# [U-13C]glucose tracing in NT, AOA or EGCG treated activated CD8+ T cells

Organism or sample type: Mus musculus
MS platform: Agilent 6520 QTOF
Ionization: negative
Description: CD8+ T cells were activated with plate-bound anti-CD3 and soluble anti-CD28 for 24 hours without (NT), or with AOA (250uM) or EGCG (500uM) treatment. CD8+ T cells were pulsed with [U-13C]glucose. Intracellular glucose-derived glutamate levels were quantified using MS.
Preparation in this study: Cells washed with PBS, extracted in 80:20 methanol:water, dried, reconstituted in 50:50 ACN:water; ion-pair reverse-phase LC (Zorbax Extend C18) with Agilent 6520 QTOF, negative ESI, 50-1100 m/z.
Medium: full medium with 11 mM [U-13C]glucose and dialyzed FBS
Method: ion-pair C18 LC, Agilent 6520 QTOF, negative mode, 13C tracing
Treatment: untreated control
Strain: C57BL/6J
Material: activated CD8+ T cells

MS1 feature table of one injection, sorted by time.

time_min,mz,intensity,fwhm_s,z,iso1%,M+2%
7.65,226.979,1.3e3,7,-,-,-
7.66,352.072,2.1e3,6,-,-,-
7.67,134.867,1.8e3,12,-,-,-
7.69,296.983,1.7e3,4,-,-,-
7.69,208.922,1.4e3,4,-,-,-
7.71,172.829,1.5e3,2,-,-,-
7.71,170.833,1.4e3,3,-,-,-
7.73,343.091,1.3e3,4,-,-,-
7.75,565.149,1.5e3,5,1,22,-
7.75,209.080,4.5e3,5,-,-,-
7.75,467.173,1.8e3,4,1,24,-
7.76,557.304,3.7e3,3,1,28,-
7.76,382.121,2.4e3,3,-,-,-
7.76,559.291,2.4e3,3,-,-,-
7.76,543.169,2.0e3,4,1,21,-
7.76,483.140,1.5e3,4,-,-,-
7.76,303.062,3.0e3,5,-,-,-
7.76,559.285,2.5e3,2,1,32,-
7.76,211.078,1.9e3,4,-,-,-
7.76,565.290,1.8e3,3,-,-,-
7.77,489.154,2.2e3,4,-,-,-
7.77,431.168,1.9e3,4,-,-,-
7.77,180.974,1.7e3,21,-,-,-
7.77,966.000,3.3e3,6,-,-,-
7.77,391.039,3.0e3,6,-,-,-
7.78,437.186,1.4e3,4,-,-,-
7.78,334.125,2.5e3,3,-,-,-
7.78,309.078,1.6e3,6,-,-,-
7.78,182.989,1.4e3,24,-,-,-
7.78,355.036,1.4e3,6,-,-,-
7.79,342.152,1.7e3,3,-,-,-
7.79,385.190,1.4e3,1,-,-,-
7.79,231.062,2.6e3,5,-,-,-
7.83,280.044,1.3e3,2,-,-,-
7.83,241.010,1.6e3,3,-,-,-
7.84,274.021,3.4e3,2,-,-,-
7.84,222.049,2.9e3,2,-,-,-
7.84,331.114,1.6e3,2,-,-,-
7.84,225.099,1.4e3,4,-,-,-
7.85,176.940,2.0e3,1,-,-,-
